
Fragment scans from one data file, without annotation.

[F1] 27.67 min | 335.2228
335.223; 100 / 317.211; 2 / 318.217; 1
